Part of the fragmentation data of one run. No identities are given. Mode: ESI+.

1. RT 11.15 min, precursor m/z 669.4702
-----
	124.0833 / 62
	135.0859 / 93
	153.0101 / 44
	199.0348 / 57
	209.0752 / 44
	253.1278 / 59
	269.1477 / 80
	317.2123 / 114
	318.2200 / 54
	333.1577 / 54
	370.8726 / 49
	373.2414 / 116
	390.1826 / 41
	581.3725 / 39
	599.4220 / 28
	634.1641 / 44
	651.4629 / 49
	665.4902 / 44
	666.4620 / 75
	667.4573 / 173
	669.4733 / 1000
-----

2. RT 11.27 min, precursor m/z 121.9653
-----
	103.9532 / 41
	118.5099 / 91
	121.9650 / 1000
-----

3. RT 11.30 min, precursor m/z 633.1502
-----
	92.0595 / 29
	93.0663 / 26
	112.9933 / 21
	133.0994 / 19
	172.0149 / 28
	214.0069 / 20
	217.0368 / 19
	225.0366 / 20
	225.0627 / 37
	226.0579 / 57
	227.0416 / 35
	239.1843 / 19
	242.9243 / 21
	249.9671 / 24
	250.9891 / 21
	279.0515 / 25
	298.0790 / 21
	313.9954 / 33
	337.1017 / 22
	345.9661 / 25
	355.0695 / 32
	356.0615 / 19
	360.0663 / 26
	364.9745 / 22
	371.1017 / 60
	372.1058 / 18
	373.0548 / 24
	373.1033 / 73
	375.1479 / 29
	447.1158 / 60
	575.8320 / 24
	614.4374 / 19
	625.9874 / 22
	629.4446 / 20
	631.1741 / 22
	633.1496 / 1000
-----

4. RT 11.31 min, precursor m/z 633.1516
-----
	91.0567 / 26
	149.0827 / 26
	181.0847 / 33
	223.0712 / 38
	225.0474 / 39
	225.8488 / 21
	249.9917 / 22
	253.1044 / 21
	270.8417 / 23
	297.1301 / 21
	298.0904 / 44
	299.0482 / 21
	300.0540 / 19
	300.0797 / 19
	302.0570 / 26
	319.2183 / 22
	343.2668 / 20
	343.9794 / 29
	357.0600 / 21
	371.1046 / 70
	372.0987 / 22
	373.0901 / 48
	373.1186 / 68
	374.0851 / 35
	374.1201 / 22
	431.0711 / 24
	445.1171 / 30
	447.1084 / 37
	447.3802 / 20
	454.7036 / 21
	491.3901 / 29
	553.8592 / 20
	579.3956 / 21
	586.6813 / 26
	609.4151 / 27
	633.1505 / 1000
-----

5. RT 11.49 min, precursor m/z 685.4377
-----
	81.0708 / 49
	154.9746 / 56
	201.0726 / 41
	247.0500 / 32
	295.8867 / 52
	305.0811 / 37
	321.1992 / 28
	362.8122 / 39
	369.2910 / 39
	384.1364 / 43
	397.2293 / 37
	455.8827 / 26
	464.8751 / 52
	482.9292 / 39
	503.7918 / 43
	579.7823 / 30
	643.2975 / 54
	665.4639 / 47
	670.4743 / 39
	685.4404 / 1000
-----

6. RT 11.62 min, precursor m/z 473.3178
-----
	137.0582 / 49
	219.9801 / 62
	232.8400 / 102
	249.0671 / 884
	250.0907 / 142
	253.1037 / 138
	305.1287 / 769
	320.9588 / 84
	337.0942 / 89
	361.1904 / 1000
	362.1749 / 142
	362.2055 / 156
	363.1951 / 173
	363.8330 / 98
	390.2929 / 107
	398.8379 / 93
	417.2522 / 529
	418.2500 / 98
	419.2487 / 89
	421.8540 / 76
	433.7090 / 102
	471.3277 / 84
	473.3241 / 956
-----

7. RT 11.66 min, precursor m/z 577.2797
-----
	179.1769 / 66
	280.0842 / 55
	363.1589 / 64
	365.1307 / 60
	391.1867 / 74
	392.2112 / 57
	404.2085 / 91
	405.2102 / 109
	406.2191 / 174
	415.1977 / 74
	417.2334 / 77
	419.2225 / 60
	419.2573 / 66
	420.2343 / 130
	421.2387 / 119
	422.2351 / 104
	431.1914 / 66
	433.2037 / 68
	446.1651 / 60
	447.1860 / 143
	458.1580 / 94
	460.2251 / 140
	461.2000 / 251
	461.2246 / 202
	462.2122 / 91
	463.1527 / 83
	475.2455 / 60
	476.2216 / 194
	481.8392 / 62
	503.2437 / 864
	504.2447 / 328
	521.2590 / 57
	549.2836 / 1000
	550.2871 / 323
	551.3017 / 62
	577.2838 / 968
-----

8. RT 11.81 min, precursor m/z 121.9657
-----
	121.9653 / 1000
-----

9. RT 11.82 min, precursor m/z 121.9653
-----
	98.5094 / 66
	121.9652 / 1000
-----

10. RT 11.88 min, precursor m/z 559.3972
-----
	123.1143 / 52
	140.0795 / 47
	235.9213 / 19
	253.1256 / 21
	278.8220 / 31
	303.1525 / 45
	346.9587 / 39
	354.0203 / 60
	366.0662 / 26
	367.0684 / 36
	381.3281 / 32
	387.2543 / 27
	419.2249 / 37
	433.1855 / 48
	435.2527 / 29
	479.9187 / 39
	491.2284 / 18
	522.2769 / 19
	537.0505 / 29
	539.5367 / 37
	547.2668 / 23
	552.4465 / 36
	556.9875 / 19
	557.1393 / 29
	557.3730 / 21
	559.3971 / 1000
-----

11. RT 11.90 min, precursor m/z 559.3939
-----
	125.1012 / 55
	173.1024 / 47
	184.8864 / 43
	188.0676 / 73
	201.1094 / 33
	213.1621 / 52
	227.0869 / 40
	247.1311 / 52
	303.1573 / 83
	311.2943 / 71
	313.2771 / 85
	314.2758 / 64
	323.1384 / 28
	380.7719 / 31
	388.1668 / 47
	405.2131 / 55
	419.2141 / 55
	424.0184 / 52
	426.0371 / 57
	434.2533 / 26
	441.3389 / 40
	447.1797 / 38
	461.2794 / 78
	516.1167 / 40
	521.4033 / 50
	529.2573 / 28
	542.7554 / 38
	557.3406 / 116
	559.3954 / 1000
-----

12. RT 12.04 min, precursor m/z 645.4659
-----
	102.0662 / 23
	107.0847 / 40
	123.1166 / 27
	179.0481 / 30
	193.8918 / 35
	237.9838 / 31
	240.9930 / 22
	293.0925 / 15
	302.0887 / 30
	315.8131 / 18
	333.2006 / 35
	335.2117 / 53
	389.2267 / 14
	391.2524 / 21
	401.1458 / 40
	405.1850 / 23
	439.0668 / 22
	440.7151 / 26
	483.8762 / 30
	517.3864 / 19
	519.2549 / 21
	519.4104 / 22
	534.7816 / 17
	556.7850 / 21
	563.1959 / 23
	573.7957 / 18
	584.0433 / 39
	589.5788 / 15
	624.8564 / 34
	630.2793 / 17
	643.4003 / 21
	643.4692 / 27
	645.4703 / 1000
-----

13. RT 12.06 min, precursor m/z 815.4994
-----
	105.0692 / 129
	127.0377 / 119
	133.0990 / 149
	137.0530 / 119
	147.1158 / 322
	172.1132 / 149
	180.9989 / 124
	209.0119 / 149
	240.2239 / 158
	241.1962 / 183
	242.1933 / 144
	254.1216 / 134
	259.2070 / 733
	313.2669 / 525
	314.2775 / 124
	320.8798 / 129
	333.0754 / 139
	333.2306 / 223
	333.2504 / 238
	343.2384 / 144
	408.1515 / 139
	449.1976 / 134
	539.3021 / 158
	540.2813 / 124
	559.2603 / 158
	560.2456 / 173
	571.4798 / 223
	589.4922 / 1000
	590.5116 / 208
	591.4568 / 183
	606.8238 / 124
	645.4794 / 267
	647.4842 / 243
	715.4815 / 124
	731.2272 / 139
	815.5037 / 386
-----

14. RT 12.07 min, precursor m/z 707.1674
-----
	137.0564 / 49
	148.9986 / 49
	151.0523 / 66
	156.9495 / 77
	164.1116 / 63
	209.0281 / 66
	225.0317 / 46
	225.0633 / 123
	247.0120 / 69
	281.0547 / 46
	285.0328 / 52
	287.0081 / 163
	299.0683 / 315
	300.0656 / 66
	331.0056 / 80
	333.2028 / 43
	356.0681 / 143
	357.0645 / 66
	369.1990 / 52
	372.1013 / 72
	372.8890 / 46
	373.0944 / 69
	394.8231 / 46
	431.0417 / 63
	431.0772 / 52
	447.1068 / 97
	507.4077 / 63
	539.7382 / 40
	577.7120 / 46
	579.9888 / 49
	614.9252 / 46
	616.8840 / 69
	647.4999 / 129
	653.1487 / 77
	697.0873 / 86
	707.1713 / 1000
-----

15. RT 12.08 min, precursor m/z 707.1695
-----
	219.0623 / 13
	223.0626 / 12
	227.0184 / 16
	227.0350 / 29
	266.9959 / 11
	268.9767 / 11
	271.1169 / 12
	273.0679 / 11
	285.0160 / 22
	285.9788 / 12
	286.1071 / 11
	287.0249 / 18
	293.1079 / 14
	299.0629 / 20
	302.0647 / 11
	341.0172 / 19
	355.0772 / 19
	356.0703 / 16
	359.0304 / 25
	361.0432 / 11
	372.1058 / 28
	373.0945 / 62
	373.8521 / 15
	374.0985 / 27
	429.0939 / 26
	431.0920 / 24
	446.1265 / 35
	446.7848 / 12
	447.0053 / 14
	489.9362 / 12
	577.0085 / 15
	588.2960 / 12
	647.5027 / 14
	647.5458 / 11
	690.5798 / 11
	707.1662 / 1000
-----

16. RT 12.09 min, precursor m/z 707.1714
-----
	80.9456 / 12
	92.0565 / 14
	115.0761 / 15
	167.0560 / 12
	174.0692 / 16
	195.9659 / 18
	217.1595 / 12
	223.0616 / 52
	271.1172 / 13
	273.1828 / 12
	282.0476 / 16
	282.1789 / 17
	297.0853 / 13
	301.0444 / 12
	355.0665 / 12
	357.0576 / 21
	368.9519 / 14
	371.1003 / 22
	371.1204 / 29
	372.8622 / 14
	373.1038 / 45
	374.1014 / 30
	441.3062 / 15
	445.1219 / 17
	446.1226 / 15
	448.1040 / 18
	519.1277 / 13
	561.9614 / 13
	577.4843 / 13
	583.7898 / 14
	651.3139 / 15
	693.4648 / 22
	694.4745 / 18
	705.4183 / 18
	705.5165 / 13
	707.1693 / 1000
-----

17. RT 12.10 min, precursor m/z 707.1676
-----
	127.1104 / 48
	203.1208 / 60
	224.0608 / 36
	237.9798 / 56
	251.0459 / 44
	267.8033 / 40
	270.9760 / 44
	285.0025 / 34
	286.0974 / 54
	301.9117 / 44
	306.9777 / 36
	321.9951 / 40
	323.1399 / 48
	334.9803 / 42
	355.0667 / 40
	356.0874 / 38
	361.0245 / 44
	404.8848 / 52
	430.1026 / 64
	431.0873 / 38
	447.1374 / 42
	448.0865 / 70
	449.7146 / 54
	463.9705 / 38
	470.4938 / 40
	481.0676 / 40
	487.3877 / 40
	496.8250 / 38
	497.6635 / 56
	586.4227 / 36
	658.2924 / 46
	672.6754 / 80
	704.4175 / 40
	705.5221 / 78
	705.5739 / 36
	707.1681 / 1000
-----

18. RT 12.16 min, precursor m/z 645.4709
-----
	121.1013 / 48
	148.9997 / 33
	153.0507 / 42
	221.1132 / 59
	227.0470 / 44
	227.1298 / 29
	260.0860 / 51
	263.1340 / 40
	313.2766 / 68
	315.1821 / 42
	333.2024 / 229
	334.2119 / 35
	363.0875 / 35
	388.8445 / 29
	389.2178 / 31
	390.2385 / 119
	405.7997 / 22
	412.0938 / 24
	457.3696 / 64
	519.4099 / 112
	533.3917 / 24
	579.3141 / 29
	602.9092 / 39
	606.5284 / 26
	613.4869 / 28
	639.4755 / 37
	642.4645 / 57
	643.5415 / 29
	645.4709 / 1000
-----

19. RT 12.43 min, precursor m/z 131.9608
-----
	108.9407 / 105
	121.9661 / 1000
	123.9625 / 125
	131.9607 / 194
-----

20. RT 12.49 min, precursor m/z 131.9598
-----
	86.0940 / 55
	91.9354 / 52
	97.0010 / 86
	112.0181 / 103
	118.0377 / 96
	118.9996 / 103
	119.1022 / 48
	121.9635 / 1000
	123.9496 / 131
	123.9631 / 244
-----

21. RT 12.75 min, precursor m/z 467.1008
-----
	149.0457 / 9
	149.0701 / 11
	165.0879 / 13
	169.0564 / 17
	175.0221 / 12
	184.8736 / 9
	206.8894 / 13
	215.9933 / 9
	242.9267 / 9
	249.1030 / 16
	287.7919 / 9
	295.8877 / 13
	298.1758 / 9
	311.1518 / 11
	321.2319 / 9
	323.1112 / 14
	333.1680 / 10
	360.0428 / 12
	380.0493 / 10
	391.1328 / 9
	397.1654 / 10
	397.7652 / 13
	405.2245 / 17
	421.2181 / 17
	422.9837 / 9
	425.0080 / 17
	428.2356 / 9
	431.0805 / 13
	432.0894 / 15
	434.0754 / 13
	439.8354 / 9
	446.2462 / 9
	449.0337 / 14
	465.1729 / 14
	465.2254 / 9
	467.1024 / 1000
-----

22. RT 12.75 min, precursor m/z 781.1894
-----
	82.9450 / 35
	117.9906 / 42
	148.0612 / 37
	168.0658 / 35
	184.8836 / 37
	184.9018 / 31
	211.0175 / 42
	224.0607 / 66
	225.0463 / 32
	269.1734 / 36
	281.0514 / 56
	285.0185 / 47
	299.0624 / 225
	300.0606 / 42
	352.2175 / 34
	355.0629 / 50
	356.0816 / 63
	357.0832 / 34
	359.0132 / 48
	360.0244 / 58
	371.1008 / 83
	372.1006 / 40
	373.1061 / 111
	419.1806 / 36
	426.1266 / 31
	445.1206 / 57
	447.1155 / 37
	515.4673 / 42
	607.4250 / 48
	652.4458 / 36
	653.4811 / 70
	758.0035 / 35
	777.4778 / 61
	779.2360 / 34
	779.4683 / 36
	781.1890 / 1000
-----

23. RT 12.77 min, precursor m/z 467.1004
-----
	109.0986 / 7
	125.0722 / 6
	142.0930 / 7
	155.1049 / 8
	169.0491 / 7
	181.0834 / 7
	191.9976 / 7
	192.0856 / 8
	225.9884 / 5
	279.1116 / 6
	309.1326 / 11
	328.3358 / 5
	386.9009 / 6
	392.8144 / 8
	401.6610 / 5
	422.7924 / 5
	428.2953 / 6
	448.1229 / 13
	465.2904 / 7
	467.1014 / 1000
-----

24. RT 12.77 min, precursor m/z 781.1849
-----
	149.0004 / 47
	149.0413 / 89
	170.0280 / 36
	198.0863 / 48
	211.0806 / 33
	223.0657 / 47
	224.9657 / 39
	225.0371 / 58
	227.0218 / 58
	283.0545 / 44
	285.0209 / 44
	297.0859 / 38
	299.0618 / 33
	300.0774 / 50
	314.2646 / 39
	344.8039 / 36
	345.9635 / 33
	345.9969 / 38
	346.7651 / 53
	355.0540 / 47
	356.0683 / 77
	357.0498 / 70
	361.0225 / 68
	371.0979 / 42
	372.1058 / 52
	373.1010 / 94
	386.9015 / 32
	446.1156 / 73
	464.0214 / 36
	506.0947 / 36
	615.0623 / 39
	651.4760 / 64
	653.4762 / 48
	685.8952 / 33
	779.4859 / 85
	781.1865 / 1000
-----

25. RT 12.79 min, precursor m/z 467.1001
-----
	119.0201 / 9
	137.0555 / 12
	168.0416 / 16
	184.0289 / 10
	189.0076 / 12
	209.0830 / 8
	251.0719 / 9
	310.1029 / 12
	323.2645 / 11
	361.0202 / 9
	378.8226 / 11
	391.3620 / 11
	409.2143 / 9
	418.7632 / 13
	422.4682 / 9
	425.1764 / 9
	425.2375 / 14
	426.1405 / 12
	429.0542 / 9
	429.0764 / 13
	432.7606 / 11
	445.1270 / 14
	446.1030 / 9
	449.1121 / 9
	451.7771 / 11
	455.2825 / 9
	461.1767 / 11
	467.1005 / 1000
-----

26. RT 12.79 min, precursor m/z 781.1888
-----
	137.0572 / 122
	148.9960 / 109
	173.9845 / 100
	184.8905 / 91
	185.8915 / 74
	192.0768 / 113
	223.0543 / 100
	225.0434 / 74
	225.0782 / 78
	236.9510 / 87
	268.9827 / 91
	270.9708 / 78
	281.0411 / 104
	289.1204 / 91
	299.0612 / 91
	300.0587 / 113
	317.2112 / 78
	335.9159 / 96
	338.1092 / 74
	358.0739 / 74
	371.0986 / 96
	398.9699 / 104
	417.3654 / 104
	448.0638 / 96
	451.0909 / 96
	498.4151 / 113
	503.7561 / 130
	574.4760 / 78
	653.4759 / 126
	654.4741 / 139
	654.5286 / 83
	675.4713 / 78
	777.4448 / 117
	779.4504 / 96
	779.5170 / 161
	781.1959 / 1000
-----

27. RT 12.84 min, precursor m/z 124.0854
-----
	83.0510 / 10
	84.0416 / 8
	115.9667 / 9
	124.0865 / 1000
-----

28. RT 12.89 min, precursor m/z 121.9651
-----
	75.9489 / 34
	107.0149 / 49
	115.9805 / 45
	121.9650 / 1000
-----

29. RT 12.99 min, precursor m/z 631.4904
-----
	146.1043 / 54
	160.9803 / 57
	164.0753 / 65
	185.1574 / 88
	195.9584 / 65
	256.1571 / 65
	259.0480 / 62
	300.8915 / 57
	301.2115 / 71
	313.2774 / 62
	319.2165 / 74
	327.1280 / 51
	335.2546 / 76
	367.0015 / 68
	375.2189 / 45
	383.7465 / 71
	421.2666 / 54
	435.0651 / 57
	447.7136 / 48
	459.3366 / 48
	460.6747 / 48
	537.9540 / 48
	541.2060 / 54
	585.5309 / 105
	586.5530 / 54
	628.5753 / 31
	629.5593 / 108
	631.4933 / 1000
-----

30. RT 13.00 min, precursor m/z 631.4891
-----
	93.0689 / 10
	163.9780 / 12
	168.0419 / 11
	190.0243 / 10
	223.0628 / 11
	230.1225 / 13
	274.9485 / 10
	277.0674 / 13
	287.2599 / 12
	291.2290 / 14
	295.1414 / 13
	295.8633 / 14
	306.8138 / 10
	315.2284 / 11
	319.2115 / 19
	351.1770 / 10
	351.4076 / 11
	375.2498 / 41
	376.2539 / 22
	386.8513 / 10
	388.9106 / 12
	464.3816 / 10
	483.2385 / 11
	502.6616 / 11
	507.3810 / 14
	568.8671 / 10
	581.9119 / 20
	587.4185 / 13
	594.5992 / 18
	601.7391 / 14
	603.4575 / 15
	616.6063 / 13
	624.7592 / 11
	629.1652 / 11
	629.2699 / 12
	631.4909 / 1000
-----

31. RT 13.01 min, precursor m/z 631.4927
-----
	87.9768 / 15
	95.0821 / 21
	107.0905 / 17
	135.9746 / 20
	155.0611 / 13
	164.0809 / 16
	199.0228 / 19
	206.1354 / 28
	237.1379 / 16
	251.1912 / 12
	287.1515 / 18
	289.1069 / 12
	301.2066 / 14
	309.1810 / 20
	311.1446 / 14
	313.2699 / 23
	319.2282 / 37
	320.2245 / 18
	335.2538 / 39
	357.0700 / 18
	375.2443 / 15
	407.2249 / 16
	439.9294 / 15
	507.4037 / 13
	547.6273 / 13
	548.2889 / 14
	561.2827 / 13
	571.1510 / 15
	571.4869 / 16
	577.3486 / 12
	585.5313 / 12
	622.9193 / 15
	628.4796 / 30
	629.4498 / 22
	629.5429 / 30
	631.4943 / 1000
-----

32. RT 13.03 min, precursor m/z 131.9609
-----
	93.9582 / 82
	109.0133 / 137
	110.0126 / 137
	121.9661 / 1000
	123.9480 / 94
	131.9604 / 133
-----

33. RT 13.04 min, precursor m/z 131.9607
-----
	88.0063 / 82
	97.0055 / 106
	112.9669 / 85
	121.9650 / 1000
	123.9674 / 70
-----

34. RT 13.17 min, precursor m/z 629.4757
-----
	85.0998 / 68
	190.0598 / 50
	225.0489 / 60
	237.1152 / 82
	277.2190 / 96
	284.8170 / 103
	295.9043 / 64
	317.2052 / 178
	319.1842 / 68
	325.2092 / 89
	358.1639 / 107
	360.0174 / 71
	363.2928 / 64
	363.7400 / 39
	374.0822 / 78
	453.8234 / 50
	487.2049 / 57
	491.9997 / 85
	505.4116 / 46
	571.5090 / 78
	586.5339 / 93
	608.4607 / 64
	627.2493 / 100
	627.5146 / 50
	629.4731 / 1000
-----

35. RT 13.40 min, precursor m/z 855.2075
-----
	149.0443 / 107
	168.0641 / 43
	223.0649 / 86
	225.0525 / 105
	226.0399 / 64
	268.9810 / 43
	281.0474 / 105
	282.0639 / 64
	285.0129 / 143
	286.0120 / 100
	287.0386 / 57
	297.0864 / 129
	299.0603 / 127
	299.0956 / 56
	300.0535 / 56
	343.0170 / 65
	355.0657 / 86
	356.0693 / 162
	357.0648 / 97
	359.0222 / 143
	360.0334 / 189
	361.0286 / 86
	371.1036 / 201
	372.0981 / 212
	373.0982 / 97
	374.0936 / 59
	375.0862 / 54
	430.0912 / 48
	431.0926 / 45
	445.1219 / 118
	446.1271 / 65
	447.1199 / 67
	505.1085 / 97
	524.7198 / 43
	650.2906 / 46
	855.2056 / 1000
-----

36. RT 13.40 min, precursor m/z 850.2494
-----
	133.9501 / 140
	167.0521 / 270
	173.1322 / 140
	191.0046 / 330
	207.0332 / 240
	223.0617 / 380
	225.0428 / 605
	227.0226 / 275
	228.0502 / 135
	239.0961 / 185
	266.9921 / 215
	281.0506 / 270
	285.0081 / 1000
	297.0917 / 205
	299.0611 / 635
	300.0647 / 160
	301.0615 / 170
	324.9927 / 175
	343.9995 / 145
	355.0704 / 870
	356.0708 / 545
	357.0548 / 145
	358.0613 / 170
	359.0238 / 705
	360.0416 / 165
	361.0233 / 175
	371.0966 / 635
	372.0982 / 195
	373.0956 / 395
	429.0862 / 280
	431.0821 / 170
	445.1240 / 425
	446.1157 / 250
	519.1285 / 190
	522.1497 / 140
	808.0017 / 315
-----

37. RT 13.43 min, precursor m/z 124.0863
-----
	107.0607 / 20
	124.0868 / 1000
-----

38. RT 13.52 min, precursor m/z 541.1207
-----
	97.1104 / 65
	147.0649 / 37
	148.0650 / 45
	176.9876 / 59
	185.1301 / 55
	225.0366 / 51
	226.0445 / 35
	230.9982 / 47
	254.0669 / 41
	269.9971 / 71
	270.9759 / 59
	271.9961 / 75
	281.0362 / 45
	283.2821 / 41
	285.0292 / 45
	298.0934 / 55
	300.0632 / 65
	301.0574 / 214
	321.1685 / 41
	346.9596 / 45
	346.9857 / 39
	359.0247 / 41
	361.0318 / 65
	381.1735 / 47
	424.3746 / 47
	427.0247 / 59
	479.3460 / 41
	483.3326 / 37
	483.3797 / 35
	505.1063 / 124
	508.1177 / 51
	521.1252 / 51
	538.1630 / 67
	539.1874 / 35
	539.5466 / 35
	541.1217 / 1000
-----

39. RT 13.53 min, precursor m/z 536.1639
-----
	147.0689 / 67
	149.0426 / 191
	167.0615 / 155
	168.0605 / 102
	191.1727 / 104
	221.1157 / 64
	223.0273 / 71
	223.0564 / 91
	224.0306 / 71
	225.0431 / 100
	239.0890 / 180
	240.0911 / 115
	265.0253 / 82
	266.9999 / 80
	281.0525 / 328
	283.0355 / 217
	293.1324 / 80
	299.0617 / 1000
	300.0622 / 470
	301.0565 / 188
	342.9851 / 67
	344.9823 / 424
	345.9845 / 98
	359.0205 / 120
	360.0263 / 120
	393.2069 / 64
	415.0368 / 153
	415.0684 / 111
	416.0375 / 142
	503.1057 / 255
	504.1100 / 184
	505.1180 / 91
	519.1337 / 306
	520.1395 / 240
	521.1337 / 84
	536.1602 / 135
-----

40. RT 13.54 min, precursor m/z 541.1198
-----
	82.0233 / 9
	147.0646 / 19
	149.0450 / 14
	167.0548 / 21
	181.0759 / 9
	193.0849 / 11
	224.0325 / 9
	226.0239 / 9
	282.2783 / 9
	283.0294 / 13
	283.2933 / 12
	297.0716 / 13
	299.0609 / 62
	300.0652 / 61
	301.0601 / 61
	302.0604 / 23
	344.9739 / 12
	345.9667 / 11
	346.9793 / 39
	360.0354 / 13
	417.0448 / 12
	504.1100 / 14
	505.1058 / 72
	505.1637 / 9
	506.0724 / 9
	506.1003 / 10
	506.1289 / 9
	508.1089 / 12
	517.8278 / 9
	521.1395 / 20
	522.1325 / 31
	537.1655 / 15
	538.1589 / 45
	538.5490 / 12
	539.1763 / 22
	541.1191 / 1000
-----

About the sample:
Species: Citrus medica
Instrument: maXis 4G
Study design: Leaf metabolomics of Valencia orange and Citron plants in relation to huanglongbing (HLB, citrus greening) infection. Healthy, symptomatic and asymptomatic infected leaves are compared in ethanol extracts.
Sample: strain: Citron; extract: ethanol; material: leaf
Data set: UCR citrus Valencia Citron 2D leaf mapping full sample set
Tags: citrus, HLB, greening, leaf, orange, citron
